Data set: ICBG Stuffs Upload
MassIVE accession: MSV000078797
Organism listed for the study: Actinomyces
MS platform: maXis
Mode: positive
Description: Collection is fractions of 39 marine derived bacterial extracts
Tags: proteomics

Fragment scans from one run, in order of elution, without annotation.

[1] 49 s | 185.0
185.0: 273, 165.0: 256, 163.0: 282, 148.9: 248, 143.5: 278, 143.0: 376, 135.0: 431, 134.0: 670, 127.9: 243, 125.0: 406, 116.0: 999, 107.5: 290, 98.5: 389, 89.0: 444

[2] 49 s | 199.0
177.0: 368, 175.0: 576, 159.0: 332, 157.0: 999, 141.0: 543, 139.0: 448, 138.9: 332, 136.3: 256, 127.0: 220, 126.7: 192, 122.9: 416, 116.9: 204, 99.9: 272, 71.5: 236

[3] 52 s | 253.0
253.0: 320, 239.9: 253, 237.0: 191, 235.9: 217, 234.9: 771, 229.9: 191, 219.0: 198, 217.9: 309, 216.9: 713, 208.9: 268, 198.9: 999, 180.9: 371, 139.6: 231, 105.0: 184

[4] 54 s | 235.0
234.9: 999, 220.0: 244, 218.9: 257, 216.9: 347, 208.9: 236, 198.9: 724, 180.9: 274, 168.9: 450, 151.9: 236, 144.0: 274, 125.5: 232, 116.0: 279, 69.7: 236, 45.1: 236

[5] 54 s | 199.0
175.0: 359, 175.0: 884, 163.0: 333, 162.0: 371, 159.0: 320, 157.0: 999, 141.0: 378, 139.0: 557, 134.9: 333, 132.0: 371, 121.0: 378, 107.0: 397, 63.0: 384, 45.6: 359

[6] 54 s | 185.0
175.0: 248, 157.0: 359, 143.0: 431, 139.0: 324, 134.9: 534, 134.0: 999, 125.0: 452, 116.0: 260, 116.0: 248, 114.0: 418, 107.2: 248, 98.0: 555, 89.0: 662, 75.7: 273

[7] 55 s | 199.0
176.0: 224, 175.0: 999, 171.0: 196, 169.0: 186, 159.0: 351, 159.0: 255, 157.0: 307, 141.0: 227, 140.0: 276, 139.0: 317, 122.9: 310, 121.0: 469, 118.0: 193, 67.4: 193

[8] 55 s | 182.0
175.0: 659, 155.5: 679, 143.0: 589, 139.0: 539, 134.9: 789, 134.0: 999, 125.0: 579, 119.0: 539, 107.5: 559, 107.0: 500, 101.9: 509, 101.5: 549, 98.0: 679, 92.5: 519

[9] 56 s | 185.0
157.0: 313, 155.0: 249, 143.5: 293, 143.0: 472, 139.2: 308, 139.0: 462, 136.9: 542, 134.5: 442, 134.0: 999, 125.0: 442, 116.0: 706, 98.5: 249, 98.0: 482, 78.0: 318

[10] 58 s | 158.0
153.0: 269, 143.0: 390, 134.5: 225, 134.0: 999, 125.0: 307, 120.9: 263, 117.0: 285, 116.9: 285, 116.0: 192, 108.0: 318, 107.0: 533, 107.0: 263, 90.9: 159, 78.0: 296

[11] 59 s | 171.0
171.0: 407, 164.0: 555, 153.0: 490, 152.5: 416, 142.0: 379, 134.9: 999, 134.0: 842, 128.4: 509, 125.0: 555, 117.9: 351, 117.0: 389, 116.9: 796, 107.0: 888, 89.0: 509

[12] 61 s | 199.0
176.0: 340, 175.0: 791, 159.0: 576, 157.0: 999, 141.0: 493, 140.2: 319, 139.0: 347, 139.0: 631, 137.6: 340, 116.2: 340, 92.3: 395, 61.4: 326, 58.5: 326, 48.0: 347

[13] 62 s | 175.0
175.0: 493, 173.0: 361, 157.0: 999, 155.6: 355, 143.0: 361, 141.0: 559, 139.0: 789, 134.0: 381, 125.0: 644, 107.0: 309, 107.0: 335, 103.0: 335, 98.0: 348, 64.4: 329

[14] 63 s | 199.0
193.0: 174, 178.0: 160, 177.0: 338, 176.0: 225, 175.0: 356, 159.0: 301, 158.0: 298, 157.0: 458, 139.0: 999, 134.9: 171, 122.9: 338, 104.9: 167, 102.0: 218, 96.9: 185

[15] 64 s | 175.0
175.0: 999, 159.0: 612, 157.0: 425, 143.5: 280, 140.9: 458, 139.0: 887, 135.0: 271, 134.8: 299, 134.0: 476, 126.0: 275, 125.0: 490, 116.0: 654, 115.7: 275, 79.7: 285

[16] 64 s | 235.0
235.0: 839, 216.9: 999, 208.9: 284, 199.9: 347, 198.9: 569, 198.0: 402, 182.9: 298, 180.9: 368, 166.5: 291, 157.9: 416, 154.2: 284, 142.9: 375, 121.0: 520, 58.9: 354

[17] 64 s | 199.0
195.0: 219, 178.0: 195, 175.0: 195, 175.0: 759, 159.0: 199, 158.0: 195, 157.0: 999, 141.0: 195, 140.0: 231, 139.0: 954, 134.9: 305, 133.9: 240, 115.0: 219, 98.2: 207

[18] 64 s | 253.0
253.0: 115, 237.0: 241, 234.9: 999, 216.9: 398, 208.9: 245, 200.9: 166, 198.9: 437, 182.9: 187, 180.9: 160, 175.0: 162, 158.9: 115, 120.5: 130, 117.6: 124, 75.2: 122

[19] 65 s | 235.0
235.0: 999, 216.9: 798, 208.9: 402, 204.2: 375, 200.9: 557, 198.9: 899, 184.9: 375, 183.9: 382, 180.9: 711, 170.1: 362, 157.0: 416, 131.0: 369, 126.0: 456, 50.7: 463

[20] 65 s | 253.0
249.5: 227, 235.0: 799, 233.9: 216, 233.0: 208, 216.9: 696, 199.9: 469, 198.9: 999, 192.0: 238, 185.9: 299, 180.9: 333, 176.1: 208, 162.2: 242, 109.3: 257, 85.9: 238

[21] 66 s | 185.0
164.0: 483, 155.0: 265, 145.0: 265, 143.0: 651, 134.0: 980, 125.0: 999, 116.6: 288, 116.0: 581, 107.0: 293, 89.0: 311, 89.0: 506, 72.0: 251, 67.3: 246, 67.1: 246

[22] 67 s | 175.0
175.0: 999, 159.0: 526, 157.0: 964, 148.9: 421, 148.5: 397, 143.5: 345, 143.0: 391, 141.0: 415, 139.0: 929, 134.9: 491, 134.0: 683, 125.0: 350, 123.0: 549, 101.0: 380

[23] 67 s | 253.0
253.0: 172, 239.4: 112, 237.0: 161, 235.9: 123, 235.0: 999, 233.9: 136, 216.9: 422, 216.5: 112, 213.9: 123, 208.9: 117, 198.9: 375, 196.9: 117, 193.0: 121, 157.0: 125

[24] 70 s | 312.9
295.9: 405, 276.9: 999, 267.0: 327, 258.9: 366, 243.0: 327, 241.4: 346, 238.9: 320, 238.9: 333, 162.0: 353, 156.9: 353, 149.1: 372, 122.5: 320, 100.1: 392, 83.2: 327

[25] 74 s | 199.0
177.0: 462, 175.0: 999, 159.0: 304, 157.0: 699, 141.0: 441, 139.0: 925, 134.9: 342, 133.4: 194, 122.9: 191, 121.0: 318, 104.1: 201, 97.2: 184, 55.2: 191, 46.3: 191

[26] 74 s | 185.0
156.0: 298, 143.0: 999, 139.0: 313, 135.0: 565, 134.5: 308, 134.0: 943, 125.5: 298, 125.0: 429, 121.0: 419, 116.0: 570, 107.5: 303, 98.0: 656, 90.0: 323, 89.0: 504

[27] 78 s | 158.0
153.0: 245, 143.0: 291, 139.0: 298, 134.9: 503, 134.0: 648, 125.5: 404, 125.0: 569, 120.9: 251, 116.9: 999, 116.0: 437, 95.7: 364, 89.0: 344, 70.8: 331, 62.1: 278

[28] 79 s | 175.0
175.0: 534, 173.5: 145, 164.0: 147, 159.0: 142, 157.0: 999, 143.0: 142, 141.0: 235, 138.9: 382, 134.5: 166, 125.5: 149, 121.0: 203, 98.0: 154, 89.0: 137, 56.8: 137

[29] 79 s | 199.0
191.9: 258, 180.9: 224, 175.0: 999, 158.0: 224, 157.0: 590, 141.0: 478, 140.0: 220, 139.0: 495, 139.0: 422, 122.9: 340, 121.0: 504, 117.0: 224, 101.0: 215, 62.3: 215

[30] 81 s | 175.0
175.0: 275, 175.0: 367, 169.0: 232, 159.0: 502, 157.0: 859, 141.0: 391, 139.0: 999, 134.0: 743, 116.9: 261, 114.8: 227, 107.0: 280, 98.7: 256, 98.0: 246, 89.0: 232

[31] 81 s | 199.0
193.0: 236, 177.0: 232, 175.0: 950, 159.0: 428, 157.0: 986, 141.0: 504, 139.0: 268, 139.0: 999, 122.9: 219, 122.0: 223, 121.0: 343, 119.0: 223, 56.8: 214, 48.2: 254

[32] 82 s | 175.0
175.0: 851, 164.0: 487, 159.0: 556, 144.5: 460, 141.0: 573, 138.9: 999, 134.5: 434, 134.0: 539, 125.0: 938, 122.9: 434, 116.0: 426, 114.5: 504, 105.9: 504, 98.0: 478

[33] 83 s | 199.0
176.0: 232, 175.0: 851, 160.9: 232, 159.0: 257, 157.0: 811, 149.0: 272, 141.0: 648, 140.0: 237, 139.0: 999, 122.9: 400, 121.0: 445, 115.0: 228, 107.0: 237, 48.7: 257

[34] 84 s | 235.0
235.0: 999, 233.0: 198, 231.5: 191, 230.9: 277, 203.9: 162, 198.9: 471, 192.4: 175, 180.9: 237, 168.9: 181, 168.8: 168, 157.0: 185, 142.0: 168, 131.1: 171, 69.7: 181

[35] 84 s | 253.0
236.9: 344, 235.0: 962, 216.9: 999, 200.9: 335, 199.9: 568, 198.9: 995, 181.9: 353, 180.9: 532, 178.9: 275, 175.0: 266, 164.9: 289, 128.3: 270, 70.3: 289, 61.1: 270

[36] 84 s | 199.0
177.0: 293, 175.0: 316, 159.0: 161, 157.0: 565, 152.0: 161, 141.0: 269, 140.0: 188, 139.0: 279, 139.0: 999, 138.7: 175, 119.2: 172, 116.9: 151, 114.3: 158, 46.3: 151

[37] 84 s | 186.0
164.0: 165, 145.0: 168, 143.5: 299, 143.0: 269, 139.0: 165, 136.9: 165, 134.0: 284, 128.9: 160, 125.0: 999, 121.0: 174, 116.9: 287, 116.0: 443, 98.0: 440, 89.0: 222

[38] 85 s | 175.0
175.0: 999, 165.0: 166, 157.0: 240, 156.0: 166, 143.0: 189, 139.0: 573, 134.0: 205, 116.0: 170, 109.1: 211, 109.0: 166, 103.3: 173, 99.0: 179, 96.8: 173, 90.9: 170

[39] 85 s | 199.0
177.0: 702, 175.0: 263, 164.0: 268, 159.0: 404, 157.0: 999, 146.9: 249, 141.0: 458, 139.9: 414, 139.0: 770, 126.0: 253, 123.0: 263, 121.0: 419, 116.9: 249, 50.0: 263

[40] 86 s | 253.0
253.0: 134, 236.9: 127, 235.0: 999, 216.9: 478, 199.9: 146, 198.9: 656, 183.9: 161, 182.9: 157, 180.9: 171, 176.9: 107, 173.0: 119, 146.0: 125, 118.0: 107, 60.7: 130

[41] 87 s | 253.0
253.0: 388, 237.0: 263, 234.9: 999, 216.9: 930, 203.9: 207, 200.9: 322, 198.9: 700, 195.1: 191, 194.9: 194, 180.9: 217, 155.5: 227, 149.1: 191, 143.2: 181, 64.1: 181

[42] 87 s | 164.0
143.0: 359, 140.0: 402, 138.9: 431, 136.9: 352, 136.5: 417, 134.5: 345, 134.0: 999, 129.0: 374, 125.0: 446, 116.9: 439, 116.0: 367, 108.0: 367, 107.0: 604, 89.0: 352

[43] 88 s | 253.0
253.0: 441, 237.0: 228, 235.0: 999, 218.9: 304, 216.9: 875, 213.9: 187, 205.9: 181, 198.9: 640, 180.9: 355, 169.2: 171, 155.5: 178, 145.9: 181, 125.1: 190, 99.0: 200

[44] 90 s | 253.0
239.9: 248, 236.9: 216, 235.9: 205, 234.9: 999, 217.9: 201, 216.9: 472, 199.9: 342, 199.4: 216, 198.9: 692, 183.9: 220, 181.4: 236, 110.2: 248, 105.3: 205, 56.9: 205

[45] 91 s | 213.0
173.5: 335, 173.0: 294, 143.5: 347, 143.0: 572, 137.4: 323, 134.0: 999, 128.4: 347, 125.0: 808, 121.0: 329, 116.9: 347, 116.0: 791, 107.0: 502, 98.0: 306, 83.5: 283

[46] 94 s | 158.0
144.0: 366, 143.5: 418, 139.0: 379, 134.9: 340, 134.9: 359, 134.0: 509, 126.0: 353, 125.5: 366, 125.0: 999, 116.0: 640, 107.0: 372, 99.0: 405, 98.0: 359, 89.0: 679

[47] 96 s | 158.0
152.9: 171, 143.0: 159, 134.9: 134, 134.5: 174, 134.0: 999, 133.6: 165, 125.0: 330, 116.9: 156, 116.0: 318, 114.9: 140, 107.0: 150, 98.0: 250, 89.0: 177, 55.3: 159

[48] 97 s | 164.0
164.0: 432, 157.0: 432, 146.0: 403, 143.0: 842, 138.9: 641, 135.0: 455, 134.9: 745, 134.5: 425, 134.0: 999, 126.0: 447, 125.5: 470, 125.0: 663, 107.0: 932, 98.5: 403

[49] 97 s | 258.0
252.9: 450, 251.0: 504, 236.9: 531, 233.0: 486, 200.9: 540, 198.9: 999, 183.9: 459, 182.9: 504, 178.4: 459, 177.9: 441, 172.9: 486, 158.9: 513, 134.5: 576, 134.0: 522

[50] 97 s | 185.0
173.0: 267, 153.0: 225, 151.5: 225, 147.6: 214, 143.0: 221, 136.0: 214, 134.0: 999, 125.5: 332, 125.0: 579, 121.0: 294, 116.0: 210, 99.0: 214, 98.5: 236, 98.0: 263

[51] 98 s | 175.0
175.0: 504, 157.0: 999, 148.0: 217, 142.4: 203, 139.0: 494, 134.0: 356, 128.9: 173, 121.0: 342, 116.9: 372, 109.4: 224, 89.9: 180, 80.2: 217, 74.8: 186, 72.9: 169

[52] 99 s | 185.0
164.0: 533, 147.4: 269, 143.0: 497, 139.0: 582, 134.0: 999, 125.0: 470, 121.0: 273, 116.5: 242, 116.0: 484, 107.5: 273, 98.0: 475, 89.0: 439, 80.5: 273, 47.9: 255

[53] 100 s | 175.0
175.0: 667, 165.5: 235, 158.0: 344, 157.0: 999, 141.0: 311, 139.0: 243, 139.0: 724, 135.0: 275, 134.0: 595, 125.5: 230, 122.9: 728, 121.0: 283, 107.0: 243, 98.0: 259

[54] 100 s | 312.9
294.9: 999, 282.4: 329, 278.9: 509, 259.9: 292, 258.9: 658, 248.4: 335, 247.9: 422, 246.9: 459, 229.2: 292, 227.9: 285, 196.9: 348, 173.0: 285, 158.0: 379, 66.2: 329

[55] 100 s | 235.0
234.9: 999, 216.9: 545, 212.9: 286, 210.9: 254, 208.9: 448, 201.4: 302, 200.9: 470, 198.9: 664, 187.1: 259, 180.9: 265, 147.3: 259, 143.9: 254, 132.9: 302, 131.0: 302

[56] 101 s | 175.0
175.0: 728, 165.0: 209, 157.0: 999, 156.0: 195, 143.0: 195, 139.0: 610, 135.9: 216, 134.0: 202, 122.9: 440, 116.0: 339, 108.0: 206, 98.0: 278, 89.0: 227, 78.5: 209

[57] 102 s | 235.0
235.0: 999, 216.9: 371, 200.9: 288, 200.9: 277, 198.9: 654, 178.9: 246, 174.4: 366, 160.9: 277, 143.0: 293, 141.8: 293, 134.9: 298, 132.9: 335, 117.2: 251, 100.5: 267

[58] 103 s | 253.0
253.0: 391, 236.9: 214, 234.9: 759, 218.9: 291, 217.9: 214, 216.9: 999, 209.0: 243, 208.9: 332, 207.7: 221, 200.0: 214, 199.9: 313, 198.9: 759, 198.9: 195, 136.0: 236

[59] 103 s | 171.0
153.0: 280, 143.0: 286, 138.9: 210, 136.9: 280, 134.9: 999, 129.8: 159, 125.0: 522, 117.9: 255, 116.9: 191, 116.0: 325, 109.1: 363, 96.2: 248, 89.0: 318, 80.7: 159

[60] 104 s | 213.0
156.5: 280, 155.5: 264, 155.0: 307, 151.0: 312, 143.0: 565, 134.5: 291, 134.0: 999, 125.0: 444, 118.9: 275, 117.0: 322, 116.0: 307, 116.0: 407, 107.0: 275, 98.0: 280

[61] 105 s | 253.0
234.9: 999, 217.0: 175, 216.9: 776, 208.9: 246, 198.9: 860, 195.1: 391, 194.9: 189, 180.9: 449, 177.6: 182, 172.8: 192, 164.9: 182, 124.0: 240, 63.7: 189, 47.8: 175

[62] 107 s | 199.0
177.0: 577, 175.0: 735, 159.0: 802, 157.0: 682, 153.0: 293, 151.0: 418, 141.0: 370, 139.0: 999, 135.9: 341, 132.9: 259, 122.9: 735, 121.0: 577, 51.9: 259, 49.6: 283

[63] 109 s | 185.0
157.0: 330, 154.1: 294, 143.0: 999, 136.0: 309, 134.0: 578, 127.9: 284, 126.0: 279, 125.5: 284, 125.0: 279, 107.0: 289, 106.9: 299, 98.0: 497, 97.9: 314, 89.0: 436

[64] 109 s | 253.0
248.9: 179, 235.9: 210, 235.0: 999, 227.1: 173, 218.9: 410, 216.9: 956, 216.0: 176, 201.0: 182, 199.9: 271, 198.9: 740, 183.9: 185, 180.9: 351, 133.8: 170, 122.8: 197

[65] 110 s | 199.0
177.0: 318, 176.0: 252, 175.0: 747, 159.0: 239, 157.0: 999, 152.9: 197, 146.0: 194, 143.0: 211, 141.0: 588, 139.0: 512, 123.0: 432, 121.0: 311, 118.9: 204, 117.0: 200

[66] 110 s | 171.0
158.0: 307, 156.5: 433, 153.0: 545, 137.0: 189, 136.9: 559, 134.9: 999, 134.0: 524, 125.0: 426, 116.9: 531, 108.6: 175, 98.0: 419, 94.3: 133, 61.0: 217, 45.8: 314

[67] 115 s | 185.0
177.0: 164, 175.0: 181, 164.0: 174, 147.9: 177, 143.0: 457, 142.0: 187, 134.9: 217, 134.0: 999, 126.0: 164, 125.0: 493, 116.0: 322, 107.0: 168, 98.0: 223, 53.4: 161

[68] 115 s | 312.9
313.0: 427, 299.9: 409, 294.9: 981, 283.9: 418, 277.9: 654, 276.9: 881, 263.9: 418, 258.9: 999, 228.4: 418, 225.9: 409, 224.2: 427, 221.9: 463, 199.8: 481, 178.9: 409

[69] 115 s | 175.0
175.0: 224, 175.0: 742, 157.0: 893, 141.0: 437, 140.9: 275, 138.9: 999, 134.9: 316, 134.0: 253, 122.9: 301, 121.0: 301, 116.9: 338, 116.0: 220, 106.1: 228, 89.0: 246

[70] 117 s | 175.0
175.0: 640, 171.9: 219, 165.0: 216, 157.0: 999, 152.9: 265, 141.0: 258, 138.9: 842, 129.2: 223, 125.5: 209, 124.5: 216, 122.9: 428, 120.9: 275, 116.0: 216, 97.0: 198

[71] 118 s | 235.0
235.0: 999, 216.9: 400, 210.9: 297, 205.0: 285, 198.9: 345, 192.0: 357, 187.9: 351, 182.9: 339, 180.9: 285, 165.9: 297, 160.9: 279, 116.0: 351, 107.0: 309, 105.0: 345

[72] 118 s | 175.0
175.0: 492, 159.0: 431, 157.0: 999, 143.0: 265, 139.0: 317, 137.4: 312, 134.0: 559, 126.0: 270, 125.0: 256, 116.9: 383, 96.4: 237, 90.6: 275, 90.0: 341, 50.1: 246

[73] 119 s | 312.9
296.9: 331, 294.9: 846, 288.9: 331, 276.9: 999, 276.4: 337, 271.4: 349, 254.9: 337, 246.9: 355, 238.4: 313, 233.9: 337, 233.9: 386, 215.9: 319, 194.4: 368, 134.6: 319

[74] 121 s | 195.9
180.1: 248, 175.0: 567, 170.9: 278, 168.9: 296, 159.0: 254, 157.0: 999, 152.9: 325, 138.9: 544, 134.9: 230, 122.9: 248, 121.0: 248, 116.5: 254, 115.5: 225, 101.0: 236

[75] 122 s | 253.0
253.0: 301, 248.9: 140, 236.9: 230, 235.9: 230, 235.0: 999, 219.9: 143, 218.9: 214, 216.9: 354, 208.9: 214, 198.9: 867, 186.9: 145, 182.9: 145, 180.9: 169, 157.6: 137

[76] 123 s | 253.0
253.0: 236, 237.0: 197, 235.9: 239, 234.9: 598, 218.9: 290, 217.9: 203, 217.0: 215, 216.9: 715, 208.9: 368, 200.9: 284, 199.9: 215, 198.9: 999, 99.0: 180, 49.4: 182

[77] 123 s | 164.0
164.0: 219, 157.0: 307, 153.0: 313, 150.9: 248, 149.1: 319, 144.0: 266, 143.0: 236, 136.0: 307, 134.9: 384, 134.5: 360, 134.0: 999, 125.0: 384, 116.0: 662, 89.0: 260

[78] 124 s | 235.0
234.9: 999, 231.9: 151, 218.9: 218, 216.9: 165, 208.9: 120, 198.9: 151, 183.9: 115, 180.9: 129, 168.9: 129, 157.9: 210, 134.0: 120, 102.4: 112, 83.3: 179, 78.3: 112

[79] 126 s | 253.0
252.9: 308, 239.9: 179, 237.0: 179, 234.9: 999, 216.9: 639, 198.9: 749, 180.9: 144, 174.9: 164, 163.4: 187, 161.4: 150, 140.9: 155, 139.0: 153, 92.7: 144, 63.9: 153

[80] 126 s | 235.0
235.0: 325, 234.9: 999, 234.9: 381, 217.9: 312, 216.9: 425, 208.9: 319, 200.9: 312, 198.9: 468, 180.1: 431, 179.4: 300, 168.9: 287, 137.9: 312, 121.0: 281, 79.7: 337

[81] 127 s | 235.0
235.0: 999, 232.4: 313, 216.9: 395, 204.9: 285, 198.9: 450, 185.5: 318, 180.9: 472, 169.0: 318, 140.5: 296, 134.0: 280, 121.0: 280, 105.0: 307, 98.0: 307, 73.1: 285

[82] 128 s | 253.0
253.0: 215, 236.9: 250, 235.0: 596, 234.2: 163, 234.0: 166, 218.9: 266, 216.9: 403, 214.5: 170, 200.9: 307, 199.9: 269, 198.9: 999, 193.9: 208, 182.9: 163, 112.1: 227

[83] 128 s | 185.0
165.0: 224, 153.0: 249, 143.0: 220, 136.9: 261, 134.0: 999, 125.0: 628, 122.9: 220, 121.0: 224, 117.0: 326, 114.0: 236, 98.5: 232, 98.0: 273, 89.0: 212, 73.2: 232

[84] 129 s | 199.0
177.0: 368, 175.0: 424, 159.0: 437, 157.0: 471, 143.0: 216, 140.0: 195, 139.0: 999, 134.9: 199, 122.9: 216, 121.0: 212, 102.1: 242, 96.8: 242, 91.1: 216, 74.4: 221

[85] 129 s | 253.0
252.9: 157, 235.0: 999, 217.9: 167, 216.9: 391, 201.9: 147, 199.9: 259, 198.9: 304, 180.9: 306, 166.9: 140, 164.9: 145, 158.7: 169, 153.0: 125, 122.0: 174, 57.7: 167

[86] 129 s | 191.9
168.9: 390, 154.9: 472, 153.0: 363, 153.0: 363, 140.1: 309, 139.0: 127, 138.9: 345, 134.9: 999, 123.0: 436, 121.0: 572, 116.9: 690, 88.9: 327, 69.8: 372

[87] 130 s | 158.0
155.1: 253, 145.0: 235, 144.0: 439, 143.5: 253, 143.0: 389, 136.0: 253, 134.0: 579, 125.0: 298, 125.0: 402, 116.0: 999, 115.9: 226, 98.5: 253, 98.0: 276, 89.0: 294

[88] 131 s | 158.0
143.0: 329, 143.0: 295, 135.0: 402, 134.9: 335, 134.5: 309, 134.0: 711, 133.1: 335, 119.0: 282, 117.9: 335, 116.9: 288, 116.5: 295, 107.0: 375, 98.0: 999, 89.0: 375

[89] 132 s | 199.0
193.0: 323, 177.0: 362, 175.0: 449, 159.0: 430, 158.0: 405, 157.0: 999, 142.9: 241, 141.0: 232, 139.9: 444, 139.0: 256, 139.0: 844, 134.0: 294, 127.0: 232, 120.9: 410

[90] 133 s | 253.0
253.0: 361, 236.0: 218, 235.0: 999, 217.9: 207, 216.9: 753, 211.9: 179, 208.9: 334, 200.9: 212, 199.9: 210, 198.9: 734, 183.9: 190, 180.9: 210, 167.9: 182, 165.0: 179

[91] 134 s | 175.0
175.0: 999, 164.0: 191, 158.0: 279, 157.0: 446, 155.0: 251, 143.0: 407, 141.0: 432, 139.0: 522, 122.9: 216, 121.9: 223, 116.0: 191, 112.1: 191, 107.5: 195, 103.9: 212
